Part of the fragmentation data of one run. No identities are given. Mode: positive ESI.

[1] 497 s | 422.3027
above 50% of base peak:
249.126 327.174 404.291 422.301
10-50%:
191.995 237.087 251.149 281.150 328.183 329.182

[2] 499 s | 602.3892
above 50% of base peak:
239.144 413.217 585.359
10-50%:
211.131 237.132 240.147 309.284 404.119 431.225 586.379

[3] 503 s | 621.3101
above 50% of base peak:
621.308
10-50%:
565.245
below 10%:
170.098 228.095 335.175 415.146 425.265 433.153 434.161 566.257

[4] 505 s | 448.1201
above 50% of base peak:
279.932
10-50%:
199.965 280.940 281.931
below 10%:
197.946 200.965 201.959 239.151 261.920 314.162

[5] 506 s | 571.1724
above 50% of base peak:
404.183 571.173
10-50%:
368.350 369.355 377.045 399.024 400.037 401.021 405.192 569.533

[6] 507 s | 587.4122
above 50% of base peak:
587.413
10-50%:
569.533
below 10%:
216.144 234.147 244.135 251.048 277.058 280.157 530.342 570.534

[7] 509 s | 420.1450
above 50% of base peak:
253.157 260.020 316.082 364.085
10-50%:
167.993 239.144 254.166 365.083 366.084 420.142

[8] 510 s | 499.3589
above 50% of base peak:
499.360
below 10%:
191.140 193.100 226.176 236.137 247.203 331.141 335.219 387.222 442.290

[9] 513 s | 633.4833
above 50% of base peak:
309.278
10-50%:
310.281 322.250 349.285 357.277 368.283 385.303 403.314 572.386 633.482

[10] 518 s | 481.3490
above 50% of base peak:
481.348
10-50%:
367.261 479.265
below 10%:
175.152 195.091 196.107 208.125 226.094 311.204 410.478

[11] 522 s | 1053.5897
above 50% of base peak:
211.133 457.282 935.533 936.541
10-50%:
229.143 347.240 361.121 439.267 479.215 707.349

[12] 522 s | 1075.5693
above 50% of base peak:
1075.570
below 10%:
230.148 299.260 457.279 479.230 523.473 677.706 935.539 936.532 1054.500

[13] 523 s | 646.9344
above 50% of base peak:
311.294
10-50%:
312.296
below 10%:
233.167 256.219 263.165 300.268 313.277 327.199 644.561 645.353

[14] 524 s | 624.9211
above 50% of base peak:
311.293
10-50%:
312.297
below 10%:
207.077 313.301 326.161 352.286 421.245 622.313 623.276 623.384

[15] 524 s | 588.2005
above 50% of base peak:
403.202 570.186
10-50%:
207.122 221.083 325.152 358.270 402.099 466.129 487.379 586.333

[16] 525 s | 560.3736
above 50% of base peak:
173.132
10-50%:
173.163 183.000 185.127 226.175 278.171 311.296 468.190 557.401 558.409

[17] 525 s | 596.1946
above 50% of base peak:
191.143 446.093 596.196
10-50%:
192.146 291.159 297.279 311.287 383.221 447.100 540.136

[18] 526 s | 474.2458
above 50% of base peak:
191.144 418.184 474.245
10-50%:
192.144 419.183
below 10%:
177.052 268.083 282.070 309.215 324.147

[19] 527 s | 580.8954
above 50% of base peak:
311.294 368.352
10-50%:
312.302 369.354
below 10%:
313.301 327.106 421.242 521.400 577.686 578.553

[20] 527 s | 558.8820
above 50% of base peak:
311.295
10-50%:
312.300
below 10%:
178.115 200.103 243.127 278.178 321.056 355.061 394.223 525.284

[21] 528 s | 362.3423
above 50% of base peak:
245.227 362.345
10-50%:
175.147 179.141 184.170 189.164 210.184 224.205 263.234 278.242

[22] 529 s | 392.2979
above 50% of base peak:
195.120 209.139
10-50%:
249.185 293.198
below 10%:
195.151 196.134 251.126 273.153 275.187 280.180

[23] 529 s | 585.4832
above 50% of base peak:
311.294 368.351 369.354
10-50%:
277.063 340.249 357.279 358.278 375.286 583.381 583.465

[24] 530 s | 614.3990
above 50% of base peak:
239.144 343.206 399.269
10-50%:
191.142 240.145 295.204 296.218 400.265 447.273 450.372

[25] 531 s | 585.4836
above 50% of base peak:
368.353 369.352
10-50%:
311.293 339.269 339.304 349.278 357.271 358.256 370.361 375.282

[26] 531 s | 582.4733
above 50% of base peak:
368.353
10-50%:
311.295 369.354 375.283
below 10%:
312.299 321.257 340.248 394.364 403.322 477.918

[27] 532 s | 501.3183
above 50% of base peak:
501.318
10-50%:
251.047
below 10%:
187.112 208.163 267.136 378.196 446.108 485.343 486.358 499.369

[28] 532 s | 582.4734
above 50% of base peak:
368.351
10-50%:
311.296 369.355
below 10%:
312.302 343.297 357.276 370.357 394.359 403.317 582.472

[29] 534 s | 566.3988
above 50% of base peak:
191.144 399.266
10-50%:
239.143 351.270 359.201 401.245
below 10%:
240.145 295.212 337.218 400.271

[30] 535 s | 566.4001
above 50% of base peak:
191.144
10-50%:
192.144 239.142 280.111 295.208 327.087 399.268 450.146 564.389 564.555

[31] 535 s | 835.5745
above 50% of base peak:
835.575
below 10%:
311.296 312.300 313.303 325.279 478.802 537.487 538.487 575.507 833.498

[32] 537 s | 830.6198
above 50% of base peak:
311.293
10-50%:
312.301 537.487 641.350 813.508
below 10%:
538.496 643.354 660.382 814.501 815.509

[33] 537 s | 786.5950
above 50% of base peak:
311.294
10-50%:
184.072 312.298
below 10%:
177.111 186.078 217.112 313.298 355.318 362.338 551.498

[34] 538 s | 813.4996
above 50% of base peak:
813.497
10-50%:
184.073 185.085 211.134 293.177 413.215 457.277 641.358 642.356 811.602

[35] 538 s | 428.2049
above 50% of base peak:
324.147
10-50%:
174.035 193.107 221.133 222.133 281.895 312.204 362.343 409.316 426.404

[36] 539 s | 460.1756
above 50% of base peak:
237.127 404.115
10-50%:
189.129 238.131 405.115
below 10%:
190.130 208.086 300.050 406.117 460.176

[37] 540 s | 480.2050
above 50% of base peak:
295.209
10-50%:
225.131 296.212 313.218 398.215
below 10%:
207.120 243.141 261.217 267.212 399.221

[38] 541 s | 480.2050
above 50% of base peak:
295.210 398.213
10-50%:
189.165 296.209 313.223 399.216
below 10%:
225.131 273.100 279.230 316.010

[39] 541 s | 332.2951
above 50% of base peak:
332.293
below 10%:
179.128 199.110 243.089 266.213 306.088 314.281 316.097 330.315

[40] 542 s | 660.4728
above 50% of base peak:
660.472
below 10%:
343.204 344.207 367.349 368.275 385.309 535.333 547.301 563.507 658.437

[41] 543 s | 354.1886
above 50% of base peak:
354.188
10-50%:
228.047
below 10%:
212.148 229.049 230.041 255.111 268.079 269.079 272.202 352.377

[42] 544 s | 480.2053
above 50% of base peak:
295.209
10-50%:
296.211 313.219 314.223
below 10%:
197.138 211.114 225.132 261.225 277.201 297.206

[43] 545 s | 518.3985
above 50% of base peak:
247.207 251.045 295.205
10-50%:
191.144 239.142 252.048 296.211 311.295 377.094 377.186

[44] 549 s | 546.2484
above 50% of base peak:
231.174
10-50%:
232.178 490.182 546.245
below 10%:
175.112 293.173 379.264 434.250 491.195 533.342

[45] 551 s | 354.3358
above 50% of base peak:
352.360 354.333
10-50%:
170.156 198.187 199.965 228.045 240.235 268.266 269.266 270.281

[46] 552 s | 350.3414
above 50% of base peak:
268.262
10-50%:
269.263 350.341
below 10%:
198.184 199.188 199.959 266.247 270.278 287.250 312.333

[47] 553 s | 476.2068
above 50% of base peak:
364.360 420.141 476.205
10-50%:
239.145 240.144 316.077 317.082 364.082 365.360 421.147

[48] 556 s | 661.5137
above 50% of base peak:
385.305
10-50%:
339.304 349.283 350.272 367.294 368.279 386.301 391.294 403.315 661.510

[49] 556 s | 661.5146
above 50% of base peak:
385.305 661.514
10-50%:
339.302 349.285 350.276 367.295 368.280 386.308 391.297 403.315

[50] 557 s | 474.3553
above 50% of base peak:
474.354
10-50%:
362.229 363.236
below 10%:
179.182 197.081 215.093 250.105 309.255 364.361 472.487

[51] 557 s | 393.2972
above 50% of base peak:
393.295
10-50%:
179.047 281.172 391.252
below 10%:
196.962 239.115 243.210 312.211 391.152 391.318

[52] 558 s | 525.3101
above 50% of base peak:
525.305
10-50%:
203.064 297.279 364.334 507.402
below 10%:
205.080 217.105 249.080 278.930 386.343

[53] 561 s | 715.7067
above 50% of base peak:
352.357 364.358
10-50%:
270.281 353.361 365.361
below 10%:
199.964 271.281 575.499 576.509 577.522

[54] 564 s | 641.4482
above 50% of base peak:
477.319
10-50%:
235.136 263.130 281.141 317.189 388.244 478.318 641.447
below 10%:
219.099 479.324

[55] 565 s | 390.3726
above 50% of base peak:
388.352 390.368
10-50%:
195.189 223.134 235.210 255.234 270.277 306.279 307.276 308.295

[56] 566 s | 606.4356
above 50% of base peak:
295.205
10-50%:
276.160 356.112 434.288
below 10%:
217.121 217.160 258.149 322.166 336.179 443.295

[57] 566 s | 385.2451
above 50% of base peak:
273.120
10-50%:
274.124 385.244
below 10%:
245.191 263.140 275.115 275.274 287.243 322.077 328.170

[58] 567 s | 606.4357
above 50% of base peak:
258.150 276.159 295.205
10-50%:
217.122 235.134 322.164 336.183 434.291 464.310 606.438

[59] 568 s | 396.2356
above 50% of base peak:
340.170 396.235
10-50%:
203.179 227.139 228.054 283.134 315.142 336.239 341.173 379.311

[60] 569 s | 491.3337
above 50% of base peak:
491.327
10-50%:
242.296 246.186 261.067 325.172 379.212 380.212 382.014 459.482 488.414

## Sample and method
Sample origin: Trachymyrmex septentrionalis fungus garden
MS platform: maXis
Material: fungus garden
Method: C18 reversed phase, ESI, maXis Q-TOF
Extract: dichloromethane/methanol
Project: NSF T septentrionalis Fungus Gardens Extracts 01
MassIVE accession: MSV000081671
